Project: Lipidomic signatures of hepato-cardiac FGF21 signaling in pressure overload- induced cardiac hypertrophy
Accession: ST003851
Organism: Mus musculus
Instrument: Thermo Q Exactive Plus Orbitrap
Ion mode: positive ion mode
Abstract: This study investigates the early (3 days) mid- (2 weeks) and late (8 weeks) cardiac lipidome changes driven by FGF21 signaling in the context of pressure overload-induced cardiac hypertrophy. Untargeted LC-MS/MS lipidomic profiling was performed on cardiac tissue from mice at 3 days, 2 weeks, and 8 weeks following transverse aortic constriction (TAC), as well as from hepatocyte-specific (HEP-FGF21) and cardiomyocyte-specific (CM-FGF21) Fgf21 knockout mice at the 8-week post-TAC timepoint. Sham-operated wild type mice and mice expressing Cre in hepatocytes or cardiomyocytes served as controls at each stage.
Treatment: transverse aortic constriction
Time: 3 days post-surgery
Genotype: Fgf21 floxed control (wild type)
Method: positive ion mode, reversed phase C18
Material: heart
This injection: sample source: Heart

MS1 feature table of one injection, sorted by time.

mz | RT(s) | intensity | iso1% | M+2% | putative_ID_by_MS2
790.6882 | 821 | 3.3e6 | 23 | - |
842.6622 | 821 | 3.2e6 | 51 | 15 | PC 40:2, C48H92NO8P [M+H]+
721.7182 | 821 | 2.6e6 | - | - |
678.6508 | 821 | 2.5e6 | - | - |
827.6986 | 824 | 3.0e6 | 53 | 14 |
664.5874 | 824 | 2.0e6 | 44 | - |
801.6784 | 826 | 1.3e8 | 48 | 11 |
823.6646 | 826 | 4.1e6 | 46 | 14 |
608.5987 | 832 | 5.8e6 | 44 | - | Cer 39:1;O2, C39H77NO3 [M+H]+
590.5879 | 832 | 3.3e6 | 40 | - | Cer 39:1;O2, C39H77NO3 [M+H-H2O]+
647.4591 | 838 | 3.7e7 | 46 | 11 |
634.6143 | 838 | 1.2e7 | 44 | 9 |
750.5592 | 838 | 8.6e6 | 52 | 13 |
616.6034 | 838 | 6.5e6 | 43 | - | C41H78NO2+
764.5746 | 838 | 5.5e6 | 52 | 12 |
721.7184 | 838 | 2.2e6 | 48 | - |
663.4539 | 838 | 2.2e6 | 44 | - |
815.6939 | 843 | 1.2e8 | 48 | 11 |
744.5931 | 843 | 9.5e6 | 52 | 14 |
727.5664 | 843 | 6.4e6 | 51 | - |
837.6804 | 843 | 4.8e6 | 49 | 13 |
786.6395 | 843 | 2.3e6 | 50 | - | C45H89NO7P+
844.6777 | 845 | 2.3e6 | 49 | 14 | PC 40:1, C48H94NO8P [M+H]+
622.6134 | 850 | 5.0e7 | 46 | 10 |
604.6029 | 850 | 2.8e7 | 43 | - |
709.7182 | 850 | 8.3e6 | 48 | - |
723.7335 | 850 | 6.3e6 | - | - |
644.5948 | 850 | 4.3e6 | - | - |
680.6663 | 850 | 4.2e6 | 44 | - |
812.6977 | 850 | 2.8e6 | - | - | HexCer 42:1;O2, C48H93NO8 [M+H]+
648.6298 | 854 | 1.5e7 | 47 | 11 |
630.6192 | 854 | 7.7e6 | 46 | 10 |
735.7346 | 854 | 2.6e6 | 49 | - |
670.6124 | 854 | 2.5e6 | 39 | 7 |
870.6949 | 854 | 2.1e6 | 56 | 15 |
749.7502 | 854 | 2.1e6 | 53 | - |
824.6559 | 860 | 4.7e6 | 58 | 17 |
829.7163 | 860 | 3.3e6 | 54 | 14 |
636.6291 | 865 | 2.6e7 | 44 | 9 |
618.6183 | 865 | 1.3e7 | 43 | - |
658.6103 | 865 | 4.8e6 | 44 | - |
723.7336 | 865 | 4.6e6 | 51 | - |
737.7491 | 865 | 2.5e6 | 46 | - |
814.6641 | 866 | 3.5e8 | 55 | 13 |
819.6239 | 866 | 1.7e7 | - | - |
797.6449 | 866 | 4.6e6 | 67 | 15 |
795.6289 | 866 | 1.9e6 | 70 | - |
828.6495 | 879 | 2.3e6 | - | - |
650.6436 | 880 | 6.4e7 | 45 | 11 | Cer 42:1;O2, C42H83NO3 [M+H]+
632.6345 | 880 | 3.3e7 | 46 | - |
737.7494 | 880 | 1.2e7 | 54 | - |
751.7645 | 880 | 4.6e6 | 49 | - |
708.6973 | 880 | 3.9e6 | 43 | - |
695.5031 | 880 | 2.9e6 | 50 | - |
709.7178 | 880 | 2.6e6 | 45 | - |
830.6624 | 880 | 2.3e6 | 51 | - | C47H93NO8P+
699.5951 | 882 | 2.2e6 | 44 | 10 |
812.6487 | 888 | 8.5e8 | 54 | 19 |
795.6278 | 888 | 4.6e8 | 59 | 17 |
197.0805 | 888 | 8.5e7 | 11 | - |
854.6999 | 888 | 3.5e7 | 65 | 19 |
840.6841 | 888 | 1.8e7 | 61 | 18 |
855.6847 | 888 | 1.3e7 | 41 | - |
467.3146 | 888 | 1.2e7 | - | - |
535.3773 | 888 | 1.2e7 | - | - |
399.2520 | 888 | 1.2e7 | - | - |
854.6827 | 888 | 1.2e7 | - | - |
645.4874 | 888 | 1.1e7 | 48 | - | C41H66NaO4+
713.5496 | 888 | 1.1e7 | - | - |
603.4398 | 888 | 1.1e7 | - | - |
839.6644 | 888 | 9.4e6 | 73 | 26 |
577.4242 | 888 | 7.8e6 | - | - |
509.3615 | 888 | 7.7e6 | - | - |
441.2989 | 888 | 7.0e6 | - | - | C28H41O4+
853.6800 | 888 | 7.0e6 | - | - |
896.7474 | 888 | 6.6e6 | 66 | 22 |
882.7321 | 888 | 6.2e6 | 67 | 26 |
671.5026 | 888 | 5.3e6 | 59 | - |
868.7162 | 888 | 5.1e6 | 58 | - |
237.1115 | 888 | 4.9e6 | - | - | C13H17O4+
597.4877 | 888 | 3.1e6 | 46 | - |
1464.9872 | 888 | 3.1e6 | 73 | - |
826.6678 | 888 | 2.5e6 | - | - | PC O-40:3, C48H92NO7P [M+H]+
263.1270 | 888 | 2.5e6 | - | - |
990.7531 | 890 | 2.3e6 | - | - | C65H96O6 [M+NH4]+
647.5032 | 892 | 9.0e7 | 47 | 12 |
1497.9765 | 892 | 1.2e7 | 66 | 21 |
673.5180 | 894 | 2.6e6 | 49 | - |
623.5029 | 896 | 9.4e6 | 44 | - |
1491.0025 | 896 | 9.2e6 | 89 | - |
1473.9747 | 896 | 5.4e6 | 86 | - |
573.4873 | 898 | 5.9e6 | 40 | - |
1440.9882 | 898 | 5.5e6 | 96 | 42 |
1423.9614 | 898 | 3.7e6 | 82 | 32 |
599.5026 | 900 | 2.7e8 | 43 | - |
1467.0030 | 900 | 1.4e8 | 89 | 43 |
1449.9769 | 900 | 7.8e7 | 91 | 41 |
1042.7832 | 900 | 1.0e7 | 76 | 31 |
1016.7675 | 900 | 6.0e6 | 82 | - | C67H98O6 [M+NH4]+
617.5117 | 900 | 2.8e6 | 39 | - |
337.2724 | 900 | 2.3e6 | 23 | - |
1471.9563 | 900 | 2.1e6 | 99 | - |
916.7372 | 902 | 6.5e6 | 69 | - |
882.7322 | 904 | 4.7e7 | 64 | - |
625.5184 | 904 | 2.1e7 | 43 | - | C41H69O4+
1493.0178 | 904 | 1.6e7 | 78 | - |
942.7526 | 904 | 1.3e7 | 65 | - | TG 58:11, C61H96O6 [M+NH4]+
1475.9915 | 904 | 1.2e7 | 90 | - |
966.7527 | 904 | 1.1e7 | 69 | - | TG 60:13, C63H96O6 [M+NH4]+
649.5186 | 904 | 4.7e6 | - | - |
992.7444 | 904 | 2.7e6 | - | - |
1499.9907 | 904 | 2.1e6 | - | - |
992.7630 | 906 | 9.7e7 | 58 | - | TG 62:14, C65H98O6 [M+NH4]+
1034.8164 | 906 | 1.2e7 | 74 | - |
1062.8464 | 906 | 8.9e6 | 77 | - |
1033.7954 | 906 | 2.2e6 | - | - |
1018.7842 | 909 | 8.7e6 | 70 | - |
816.7063 | 911 | 5.5e6 | 50 | 15 |
916.7375 | 911 | 4.9e6 | 64 | - |
623.5025 | 911 | 3.6e6 | 44 | - |
573.4871 | 911 | 3.3e6 | 41 | - |
601.5167 | 913 | 1.0e8 | 38 | 8 | C39H70O5 [M+H-H2O]+
1469.0186 | 913 | 8.9e7 | 89 | 43 |
1451.9923 | 913 | 5.4e7 | 88 | 40 |
1443.0037 | 913 | 5.3e6 | 86 | 39 |
1425.9770 | 913 | 3.2e6 | 91 | 40 |
840.7064 | 913 | 3.2e6 | - | - | TG 50:6, C53H90O6 [M+NH4]+
575.5027 | 913 | 3.2e6 | 39 | - |
994.7834 | 915 | 4.2e7 | 73 | - |
627.5337 | 915 | 1.8e7 | 45 | 9 |
1044.7991 | 915 | 6.7e6 | 77 | - |
968.7454 | 915 | 5.3e6 | 73 | - |
1036.8320 | 915 | 5.1e6 | 83 | - |
1010.8159 | 915 | 5.1e6 | 75 | - |
842.7227 | 915 | 4.7e6 | 54 | - |
1064.8618 | 915 | 4.2e6 | 73 | - |
866.7223 | 915 | 3.5e6 | 61 | - | TG 52:7, C55H92O6 [M+NH4]+
892.7373 | 917 | 3.1e7 | 62 | 20 | TG 54:8, C57H94O6 [M+NH4]+
868.7381 | 917 | 1.6e7 | 57 | 16 |
1495.0328 | 917 | 1.3e7 | 75 | 28 |
1478.0064 | 917 | 1.2e7 | 89 | 43 |
934.7848 | 917 | 5.3e6 | 65 | - |
892.7187 | 917 | 4.6e6 | 75 | - |
910.7850 | 917 | 2.5e6 | 66 | 22 | C58H104NO6+
963.8201 | 917 | 2.4e6 | - | - |
918.7535 | 919 | 3.6e7 | 67 | - |
1020.7998 | 919 | 5.9e6 | 65 | - | C67H102O6 [M+NH4]+
945.7514 | 919 | 5.6e6 | - | - |
960.8006 | 919 | 4.1e6 | 40 | - |
936.8002 | 919 | 4.0e6 | 62 | - |
944.7665 | 921 | 2.1e8 | 61 | - | TG 58:10, C61H98O6 [M+NH4]+
986.8158 | 921 | 1.7e7 | 71 | - |
1014.8467 | 921 | 1.3e7 | 74 | - |
1028.8624 | 921 | 8.3e6 | 76 | - |
1000.8309 | 921 | 2.5e6 | 73 | - |
968.7679 | 923 | 1.3e8 | 66 | - |
994.7839 | 923 | 7.7e7 | 74 | - | TG 62:13, C65H100O6 [M+NH4]+
880.7158 | 923 | 7.2e7 | 67 | 22 |
863.6912 | 923 | 4.2e7 | 67 | - |
881.7025 | 923 | 1.2e7 | - | - |
995.7642 | 923 | 1.0e7 | - | - |
197.0805 | 923 | 1.0e7 | - | - | C10H13O4+
1010.8156 | 923 | 8.5e6 | 68 | - |
1038.8464 | 923 | 6.1e6 | 68 | - |
1036.8320 | 923 | 5.4e6 | 74 | 13 |
1052.8624 | 923 | 4.2e6 | 69 | - |
1064.8630 | 923 | 3.7e6 | 72 | - |
950.7957 | 923 | 3.7e6 | - | - |
964.8104 | 923 | 2.4e6 | - | - |
601.5186 | 927 | 6.6e7 | 42 | 8 |
1471.0347 | 927 | 3.1e7 | 87 | 41 |
1454.0081 | 927 | 1.9e7 | 86 | 39 |
947.7657 | 927 | 9.1e6 | 42 | - |
988.8315 | 927 | 8.4e6 | 73 | - |
792.7073 | 927 | 6.1e6 | 54 | - | TG 46:2, C49H90O6 [M+NH4]+
906.7540 | 927 | 6.0e6 | 65 | - |
1445.0198 | 927 | 4.9e6 | 87 | 40 |
1017.8659 | 927 | 4.8e6 | 35 | - |
575.5029 | 927 | 3.7e6 | 41 | - | C37H67O4+
1427.9928 | 927 | 3.1e6 | 86 | 39 |
1031.8803 | 927 | 2.8e6 | - | - |
818.7231 | 930 | 1.0e7 | 53 | 15 |
1480.0228 | 930 | 6.9e6 | 97 | 45 |
970.7607 | 930 | 6.6e6 | - | - |
996.7765 | 930 | 6.0e6 | 82 | - |
1497.0493 | 930 | 4.2e6 | 68 | 26 |
629.5504 | 930 | 4.2e6 | 43 | - |
932.7695 | 930 | 2.9e6 | 72 | - | TG 57:9, C60H98O6 [M+NH4]+
1066.8779 | 930 | 2.7e6 | 76 | - |
970.7843 | 932 | 7.5e7 | 67 | - | TG 60:11, C63H100O6 [M+NH4]+
996.7991 | 932 | 4.6e7 | 75 | - |
844.7385 | 932 | 4.3e7 | 55 | 16 | TG 50:4, C53H94O6 [M+NH4]+
944.7691 | 932 | 4.3e7 | 69 | - |
971.7660 | 932 | 6.8e6 | - | - |
944.7478 | 932 | 6.1e6 | 71 | - |
1012.8303 | 932 | 5.9e6 | 75 | - |
914.8149 | 932 | 5.2e6 | - | - |
886.7854 | 932 | 4.8e6 | 72 | 26 |
1040.8611 | 932 | 4.7e6 | 64 | - |
1054.8771 | 932 | 2.9e6 | 77 | - |
870.7539 | 934 | 7.6e7 | 57 | 16 |
868.7392 | 934 | 1.8e7 | 58 | - |
912.8001 | 934 | 7.1e6 | 64 | - |
894.7348 | 934 | 5.0e6 | 91 | - |
637.0168 | 934 | 3.7e6 | 85 | - |
952.8314 | 934 | 3.3e6 | 66 | - |
938.7931 | 934 | 3.0e6 | - | - |
954.8467 | 934 | 2.9e6 | 71 | 27 |
910.7837 | 934 | 2.0e6 | 64 | - |
896.7645 | 936 | 2.8e8 | 56 | 16 |
894.7552 | 936 | 4.1e7 | 61 | - |
966.8465 | 936 | 1.9e7 | 65 | - |
947.7651 | 936 | 1.8e7 | - | - |
938.8162 | 936 | 1.5e7 | 69 | - |
920.7490 | 936 | 1.3e7 | 77 | - |
980.8623 | 936 | 9.8e6 | - | - |
937.7994 | 936 | 2.7e6 | - | - |
871.7397 | 936 | 2.5e6 | 49 | - |
946.7768 | 938 | 4.3e8 | 43 | - |
920.7686 | 938 | 3.0e8 | 63 | - |
1016.8624 | 938 | 2.7e7 | 70 | - |
990.8471 | 938 | 1.9e7 | 68 | - |
988.8317 | 938 | 1.8e7 | 72 | 17 |
962.8156 | 938 | 1.3e7 | 68 | - |
1030.8782 | 938 | 1.2e7 | 75 | - |
1004.8620 | 938 | 8.6e6 | 68 | - |
988.8068 | 938 | 3.3e6 | 71 | - |
1002.8468 | 938 | 3.2e6 | 71 | 44 |
951.7399 | 938 | 2.4e6 | 74 | - |
950.7966 | 938 | 2.3e6 | - | - |
961.7958 | 938 | 2.1e6 | 71 | 45 |
925.7249 | 938 | 2.0e6 | 59 | - |
577.5185 | 940 | 6.6e6 | 38 | 7 | C37H69O4+
972.7767 | 940 | 5.5e6 | 75 | - |
1447.0348 | 940 | 4.7e6 | 85 | 41 |
1430.0082 | 940 | 3.1e6 | 87 | 41 |
972.7995 | 942 | 3.9e7 | 72 | - | TG 60:10, C63H102O6 [M+NH4]+
1022.8155 | 942 | 1.0e7 | 77 | - | C67H108NO6+
884.7701 | 942 | 7.5e6 | 62 | - |
858.7545 | 942 | 7.2e6 | 60 | 16 |
1014.8475 | 942 | 4.4e6 | 71 | 108 |
603.5345 | 942 | 3.5e6 | 45 | - |
1474.0535 | 942 | 3.1e6 | 48 | - |
629.5500 | 942 | 2.8e6 | - | - |
1042.8780 | 942 | 2.5e6 | 69 | - |
1056.8940 | 942 | 2.1e6 | 74 | - |
1038.8473 | 942 | 2.1e6 | 78 | - |
948.7955 | 944 | 1.2e8 | - | - |
992.8619 | 944 | 1.2e7 | 66 | 22 |
1018.8774 | 944 | 9.6e6 | 76 | 27 |
908.7702 | 944 | 9.3e6 | 64 | - |
950.7839 | 944 | 8.3e6 | - | - |
1006.8782 | 944 | 6.6e6 | 73 | - |
1032.8930 | 944 | 6.0e6 | 77 | 26 |
882.7553 | 944 | 3.0e6 | 59 | - | TG 53:6, C56H96O6 [M+NH4]+
978.8469 | 944 | 2.9e6 | - | - | C63H112NO6+
922.7834 | 946 | 1.7e8 | - | - |
998.8146 | 946 | 2.0e7 | 69 | - |
964.8314 | 946 | 1.3e7 | 69 | - |
934.7849 | 946 | 7.1e6 | 69 | - | TG 57:8, C60H100O6 [M+NH4]+
794.7233 | 946 | 5.9e6 | 53 | - |
896.7503 | 946 | 3.7e6 | 77 | - |
924.7718 | 946 | 3.5e6 | - | - |
998.7892 | 946 | 3.5e6 | 71 | - |
960.8001 | 946 | 3.0e6 | 59 | - |
964.8078 | 946 | 2.0e6 | 71 | - |
846.7532 | 948 | 1.3e8 | 50 | 14 | TG 50:3, C53H96O6 [M+NH4]+
820.7390 | 948 | 3.8e7 | 54 | 14 | TG 48:2, C51H94O6 [M+NH4]+
888.8012 | 948 | 1.1e7 | - | - |
930.8477 | 948 | 6.4e6 | - | - |
1024.8302 | 948 | 5.1e6 | 74 | - |
862.7853 | 948 | 3.6e6 | - | - |
890.8160 | 948 | 3.3e6 | - | - |
872.7684 | 950 | 4.4e8 | 58 | 18 |
942.8455 | 950 | 2.5e7 | 66 | 21 |
914.8151 | 950 | 2.0e7 | 64 | - |
956.8623 | 950 | 1.1e7 | 59 | 24 |
913.7940 | 950 | 3.6e6 | - | - |
903.7398 | 950 | 3.6e6 | 74 | 28 |
928.8313 | 950 | 3.1e6 | 72 | - |
898.7775 | 952 | 8.5e8 | 56 | 11 |
968.8620 | 952 | 4.9e7 | 71 | 26 |
940.8313 | 952 | 3.2e7 | 64 | 15 |
982.8778 | 952 | 2.0e7 | 68 | 21 |
948.7763 | 952 | 1.7e7 | - | - |
922.7619 | 952 | 1.7e7 | 69 | - |
968.8371 | 952 | 1.1e7 | - | - |
939.8134 | 952 | 6.9e6 | 94 | - |
954.8463 | 952 | 6.2e6 | 62 | 25 |
982.8513 | 952 | 3.3e6 | 71 | - |
970.8421 | 952 | 3.3e6 | 48 | - |
922.7821 | 954 | 5.3e8 | 57 | - |
948.7964 | 954 | 2.1e8 | 72 | - |
896.7705 | 954 | 9.8e7 | 62 | - | TG 54:6, C57H98O6 [M+NH4]+
992.8618 | 954 | 3.1e7 | 67 | - |
949.7812 | 954 | 2.9e7 | - | - |
964.8311 | 954 | 2.1e7 | 66 | - | C62H110NO6+
1018.8779 | 954 | 1.6e7 | 69 | - |
1006.8778 | 954 | 1.2e7 | 75 | - |
1032.8935 | 954 | 7.1e6 | 74 | - |
577.5183 | 954 | 6.2e6 | - | - | C37H69O4+
963.8123 | 954 | 3.9e6 | 69 | - |
938.8159 | 954 | 3.8e6 | - | - | C60H108NO6+
927.7402 | 954 | 2.9e6 | 66 | - |
1020.8606 | 954 | 2.1e6 | 62 | - |
953.7551 | 954 | 2.1e6 | 66 | - |
990.8227 | 954 | 2.0e6 | - | - |
974.8148 | 956 | 4.6e7 | 73 | - |
990.8471 | 956 | 1.1e7 | 78 | 53 |
974.7912 | 956 | 6.2e6 | 78 | - |
1016.8628 | 956 | 3.3e6 | 73 | 68 |
1044.8938 | 956 | 2.5e6 | 81 | - |
860.7703 | 958 | 2.0e7 | 61 | 18 | TG 51:3, C54H98O6 [M+NH4]+
886.7858 | 958 | 1.8e7 | 66 | 20 |
1000.8287 | 958 | 6.2e6 | 72 | - | TG 62:10, C65H106O6 [M+NH4]+
834.7547 | 958 | 5.6e6 | 54 | 15 | C52H100NO6+
924.7966 | 960 | 2.4e8 | 58 | - | TG 56:6, C59H102O6 [M+NH4]+
950.8111 | 960 | 9.9e7 | 69 | 25 |
966.8466 | 960 | 1.5e7 | 71 | - |
994.8761 | 960 | 1.4e7 | 68 | - |
951.7977 | 960 | 1.4e7 | 47 | 9 |
912.8016 | 960 | 9.1e6 | 63 | - |
1008.8938 | 960 | 8.6e6 | 72 | - | C65H118NO6+
1020.8917 | 960 | 8.2e6 | 75 | 26 |
1034.9079 | 960 | 5.1e6 | 68 | - |
899.7701 | 960 | 3.2e6 | - | - |
980.8617 | 960 | 2.5e6 | - | - |
929.7558 | 960 | 2.4e6 | 65 | - |
994.8488 | 960 | 2.3e6 | 65 | - |
955.7703 | 960 | 2.0e6 | 69 | - |
976.8304 | 962 | 2.7e7 | 70 | 28 | C63H110NO6+
936.8002 | 962 | 1.1e7 | 69 | - | TG 57:7, C60H102O6 [M+NH4]+
910.7856 | 962 | 5.5e6 | 64 | - | TG 55:6, C58H100O6 [M+NH4]+
976.8063 | 962 | 4.7e6 | - | - |
962.8153 | 962 | 4.3e6 | 70 | - |
1026.8470 | 962 | 3.4e6 | 75 | - |
907.7938 | 962 | 3.3e6 | - | - |
932.8053 | 962 | 3.0e6 | - | - |
1046.9096 | 962 | 2.1e6 | - | - |
822.7547 | 964 | 4.7e7 | 54 | 14 | TG 48:1, C51H96O6 [M+NH4]+
890.8169 | 964 | 8.7e6 | 61 | - |
796.7392 | 964 | 6.6e6 | 57 | - | TG 46:0, C49H94O6 [M+NH4]+
925.7823 | 964 | 4.4e6 | - | - |
932.8628 | 964 | 4.2e6 | 69 | - |
906.8476 | 964 | 2.0e6 | - | - |
900.7911 | 966 | 9.7e8 | 51 | 14 |
874.7839 | 966 | 8.8e8 | 58 | 18 |
848.7697 | 966 | 1.5e8 | 58 | 16 | TG 50:2, C53H98O6 [M+NH4]+
944.8615 | 966 | 3.3e7 | 67 | 21 |
916.8307 | 966 | 2.9e7 | 60 | 27 |
958.8785 | 966 | 1.1e7 | 73 | 30 |
601.5184 | 966 | 1.1e7 | 41 | - | C39H69O4+
915.8097 | 966 | 6.5e6 | 62 | - |
941.8281 | 966 | 6.1e6 | 94 | 52 |
930.8474 | 966 | 5.3e6 | - | - | C59H112NO6+
575.5027 | 966 | 4.5e6 | 42 | - | C37H67O4+
879.7405 | 966 | 3.0e6 | - | - |
970.8780 | 968 | 4.4e7 | 66 | 24 |
942.8475 | 968 | 3.1e7 | 66 | 22 |
984.8937 | 968 | 1.7e7 | 72 | 25 |
927.7962 | 968 | 1.0e7 | - | - |
970.8529 | 968 | 8.3e6 | 61 | 46 |
956.8627 | 968 | 5.3e6 | 63 | 38 |
929.8299 | 968 | 4.8e6 | 14 | 9 |
905.7557 | 968 | 4.1e6 | 77 | - |
984.8673 | 968 | 2.9e6 | 70 | 25 |
926.8146 | 970 | 1.0e8 | 63 | - | TG 56:5, C59H104O6 [M+NH4]+
976.8308 | 970 | 4.6e7 | 72 | - |
950.7942 | 970 | 1.2e7 | 91 | - |
976.8079 | 970 | 1.0e7 | 78 | - |
996.8937 | 970 | 7.4e6 | 67 | - |
968.8631 | 970 | 7.4e6 | 66 | - |
1010.9095 | 970 | 4.3e6 | 74 | - |
938.8149 | 970 | 2.9e6 | 69 | - | TG 57:6, C60H104O6 [M+NH4]+
1046.9099 | 970 | 2.4e6 | 76 | - |
950.8112 | 972 | 1.3e8 | 44 | 7 |
924.8013 | 972 | 5.8e7 | - | - | TG 56:6, C59H102O6 [M+NH4]+
1002.8470 | 972 | 1.1e7 | 68 | - | TG 62:9, C65H108O6 [M+NH4]+
992.8632 | 972 | 8.9e6 | 71 | - |
1020.8942 | 972 | 7.3e6 | 74 | - |
1034.9100 | 972 | 5.6e6 | - | - |
966.8472 | 972 | 4.4e6 | 74 | 24 | C62H112NO6+
1008.8940 | 972 | 2.9e6 | 67 | - |
888.8011 | 974 | 3.0e7 | 63 | - | TG 53:3, C56H102O6 [M+NH4]+
862.7861 | 974 | 2.0e7 | 60 | 17 | TG 51:2, C54H100O6 [M+NH4]+
836.7707 | 974 | 7.5e6 | 53 | 15 | TG 49:1, C52H98O6 [M+NH4]+
369.3509 | 974 | 6.5e6 | - | - |
1036.9241 | 974 | 2.6e6 | 71 | - |
978.8446 | 976 | 2.3e7 | 75 | 28 | C63H112NO6+
914.8169 | 976 | 1.5e7 | 65 | - |
940.8319 | 976 | 3.1e6 | - | - | TG 57:5, C60H106O6 [M+NH4]+
1048.9252 | 976 | 2.3e6 | 73 | 28 |
979.8255 | 976 | 2.3e6 | 41 | - |
908.8062 | 978 | 1.6e7 | - | - |
934.8213 | 978 | 4.9e6 | 64 | - |
964.8313 | 978 | 3.4e6 | - | - |
910.8134 | 978 | 3.3e6 | - | - |
990.8471 | 978 | 2.4e6 | 68 | - |
902.8080 | 982 | 6.8e8 | 32 | 12 |
876.7989 | 982 | 5.8e8 | 57 | 17 |
